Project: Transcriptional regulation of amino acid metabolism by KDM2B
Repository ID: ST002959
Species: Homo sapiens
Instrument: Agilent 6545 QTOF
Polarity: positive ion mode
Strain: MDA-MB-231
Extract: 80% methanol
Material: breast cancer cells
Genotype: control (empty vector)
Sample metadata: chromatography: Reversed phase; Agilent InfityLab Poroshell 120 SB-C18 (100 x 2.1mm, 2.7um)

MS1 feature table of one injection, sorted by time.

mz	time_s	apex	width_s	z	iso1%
745.7084	1085	3.4e5	30	-	-
604.5501	1085	2.8e5	23	-	-
688.5608	1085	2.6e5	19	-	-
352.3203	1085	2.0e5	8	-	-
282.2785	1085	1.2e6	4	-	-
121.9871	1085	4.5e5	19	-	-
515.4129	1085	3.7e5	20	-	-
700.5723	1085	2.0e5	6	-	-
179.9779	1085	1.9e5	13	-	-
555.4408	1086	5.9e5	14	-	-
169.0855	1086	3.1e5	21	-	-
297.1540	1086	3.0e5	42	-	-
120.9792	1087	1.1e6	88	-	-
600.4125	1087	5.3e5	53	-	-
529.4688	1087	3.7e5	14	-	-
205.1614	1087	3.7e5	32	-	-
323.2060	1087	3.7e5	34	-	-
461.3619	1087	3.0e5	36	-	-
628.1919	1087	3.0e5	3	-	-
678.5398	1087	2.4e5	23	-	-
297.2785	1087	1.9e5	13	-	-
853.8567	1087	1.8e5	5	-	-
285.2419	1087	1.7e5	25	-	-
547.4787	1088	1.3e6	72	-	-
522.4360	1088	1.2e6	36	1	51
401.3804	1088	8.1e5	60	-	-
599.5232	1088	5.5e5	50	-	-
933.7951	1088	3.3e5	34	-	-
498.4686	1088	3.2e5	26	-	-
633.3865	1088	2.9e5	49	-	-
146.9735	1088	2.8e5	17	-	-
396.3973	1088	2.7e5	6	-	-
369.3519	1088	2.6e5	16	-	-
953.8707	1088	2.6e5	12	-	-
162.0056	1088	2.1e5	61	-	-
565.5050	1088	2.1e5	5	-	-
711.5558	1088	1.9e5	9	-	-
945.8737	1088	1.8e5	8	-	-
584.4704	1088	1.5e6	6	-	-
863.7529	1088	8.5e5	32	1	48
760.7727	1088	8.2e5	7	1	46
628.4970	1088	8.0e5	5	1	37
571.5285	1088	7.6e5	35	-	-
586.5101	1088	7.4e5	49	-	-
607.4777	1088	7.4e5	44	-	-
533.4412	1088	5.1e5	24	-	-
632.4992	1088	4.8e5	19	-	-
679.4292	1088	4.7e5	30	-	-
640.4793	1088	4.5e5	56	-	-
766.5663	1088	3.9e5	26	-	-
605.4427	1088	3.6e5	52	-	-
145.9896	1088	2.6e5	8	-	-
685.5762	1088	2.4e5	16	-	-
571.9277	1088	2.3e5	3	-	-
619.4576	1088	2.0e5	12	-	-
271.2261	1088	1.8e5	17	-	-
354.3360	1089	6.9e5	4	1	32
136.1117	1089	5.3e5	42	-	-
215.1821	1089	4.2e5	22	-	-
519.4247	1089	4.0e5	30	-	-
410.3892	1089	3.8e5	45	-	-
153.0574	1089	3.8e5	20	-	-
364.2763	1089	3.4e5	42	-	-
593.4411	1089	2.6e5	8	-	-
227.2114	1089	2.3e5	5	-	-
914.8198	1089	2.0e5	12	-	-
415.4229	1089	1.8e5	5	-	-
101.0963	1090	1.5e6	70	-	-
467.4627	1090	1.1e6	72	-	-
137.0625	1090	1.1e6	45	-	-
134.0351	1090	2.8e5	28	-	-
944.8730	1090	2.4e5	12	-	-
569.4777	1090	1.7e5	5	-	-
139.9628	1090	1.7e5	27	-	-
86.0968	1090	6.5e5	14	-	-
445.4252	1090	5.3e5	45	-	-
744.7061	1090	4.8e5	42	-	-
332.3303	1090	4.0e5	16	-	-
602.5363	1090	1.9e5	10	-	-
452.4257	1091	9.4e5	18	-	-
331.2479	1091	7.0e5	17	-	-
425.3795	1092	6.8e5	83	-	-
278.1591	1092	2.3e5	9	-	-
305.1950	1092	1.7e5	12	-	-
1089.8792	1093	8.7e5	6	-	-
810.7881	1093	4.1e5	39	-	-
765.5761	1093	4.1e5	15	-	-
139.0417	1093	2.8e5	35	-	-
738.5477	1093	2.6e5	15	-	-
646.5165	1093	2.3e5	14	-	-
573.5070	1093	2.3e5	12	-	-
608.4533	1093	2.2e5	16	-	-
483.3446	1093	2.1e5	5	-	-
689.5737	1093	1.8e5	15	-	-
686.5546	1093	1.8e5	10	-	-
764.5732	1094	4.8e5	17	-	-
750.5562	1094	4.7e5	16	-	-
372.2263	1094	3.7e5	8	-	-
1091.8793	1094	2.9e5	10	-	-
97.7308	1094	2.6e5	17	-	-
869.6501	1094	2.5e5	6	-	-
468.3514	1094	2.3e5	6	-	-
281.2469	1094	2.1e5	9	-	-
435.2752	1094	2.0e5	3	-	-
679.6755	1094	1.5e6	6	1	42
696.7033	1094	7.3e5	6	1	52
417.2282	1094	3.5e5	6	-	-
416.2468	1094	2.8e5	3	-	-
124.0466	1094	2.6e5	24	-	-
412.2499	1095	9.8e5	8	1	32
459.3013	1095	4.0e5	6	-	-
468.4659	1095	3.6e5	15	-	-
380.2254	1095	2.6e5	7	-	-
407.2467	1095	2.4e5	6	-	-
592.4951	1095	2.1e5	7	-	-
1090.8779	1096	6.2e5	16	-	-
415.4223	1096	2.7e5	13	-	-
722.5252	1096	2.6e5	16	-	-
167.1539	1096	2.5e5	51	-	-
870.6537	1096	2.1e5	3	-	-
189.1302	1096	1.7e5	11	-	-
409.3845	1096	1.2e6	105	-	-
828.8305	1096	7.3e5	59	1	24
355.2501	1096	5.1e5	8	1	32
317.3035	1097	5.9e5	78	-	-
435.3976	1097	4.4e5	23	-	-
369.2286	1097	2.7e5	11	-	-
685.4345	1097	2.0e5	11	-	-
339.1948	1097	2.0e5	6	-	-
587.5064	1097	1.7e5	5	-	-
665.4581	1098	1.1e6	21	-	-
373.3766	1098	8.3e5	31	-	-
97.0650	1098	2.8e5	14	-	-
681.4821	1099	1.2e6	24	-	-
297.2781	1099	3.5e5	3	-	-
432.4500	1100	9.3e5	16	-	-
529.4696	1100	3.4e5	9	-	-
270.2785	1100	2.8e5	4	-	-
167.9824	1100	1.7e5	12	-	-
442.4523	1101	6.7e5	14	-	-
538.5391	1101	2.9e5	20	-	-
457.4228	1101	2.3e5	9	-	-
633.3867	1101	2.2e5	10	-	-
397.4046	1101	2.0e5	5	-	-
343.3021	1101	1.9e5	9	-	-
245.1933	1101	1.8e5	14	-	-
405.2988	1101	3.2e5	12	-	-
120.9791	1102	9.1e5	58	-	-
130.9874	1102	3.4e5	4	-	-
313.1426	1102	2.4e5	6	-	-
139.1226	1102	1.7e5	7	-	-
396.4072	1103	5.1e5	9	-	-
682.4854	1103	3.6e5	16	-	-
346.3202	1103	2.1e5	39	-	-
615.4117	1103	5.2e5	14	1	41
611.1839	1103	1.8e5	11	-	-
209.0328	1104	1.7e5	24	-	-
135.0324	1105	7.3e5	25	-	-
408.3656	1105	3.3e5	3	-	-
190.0380	1105	2.5e5	28	-	-
117.0909	1105	2.0e5	30	-	-
153.0048	1105	4.7e5	44	-	-
610.1827	1105	3.8e5	11	-	-
465.3749	1105	2.7e5	20	-	-
103.0068	1107	5.8e5	34	-	-
125.9860	1107	5.1e5	39	-	-
130.0497	1107	4.5e5	6	-	-
308.2938	1107	3.9e5	6	-	-
358.2397	1107	2.8e5	11	-	-
496.4203	1107	2.2e5	6	-	-
216.1953	1108	2.0e5	38	-	-
540.4443	1108	1.8e5	7	-	-
564.4262	1109	4.6e5	10	-	-
519.4586	1109	4.2e5	16	-	-
951.8703	1109	3.9e5	9	-	-
938.8516	1109	2.3e5	21	1	68
158.0122	1110	1.4e6	39	-	-
558.4696	1110	2.4e5	18	-	-
169.0854	1110	2.3e5	34	-	-
368.3877	1110	1.7e5	11	-	-
374.3260	1111	4.0e5	6	1	31
83.0608	1111	2.9e5	17	-	-
340.3392	1112	1.9e5	8	-	-
256.2263	1112	1.8e5	10	-	-
357.2983	1112	1.7e5	5	-	-
213.1842	1112	2.3e5	10	-	-
572.4856	1114	3.0e5	22	-	-
246.9433	1114	2.4e5	12	-	-
177.0066	1114	7.0e5	37	-	-
150.0150	1114	6.0e5	36	-	-
474.4480	1114	3.2e5	20	-	-
236.0734	1115	4.6e5	24	-	-
138.9829	1115	1.8e5	10	-	-
262.9150	1117	8.0e5	44	-	-
294.9412	1117	7.5e5	39	-	-
84.9600	1117	6.9e5	46	-	-
108.0808	1117	2.3e5	25	-	-
94.0653	1118	4.4e5	17	-	-
136.1117	1121	3.0e5	6	-	-
279.1583	1121	2.0e5	20	1	26
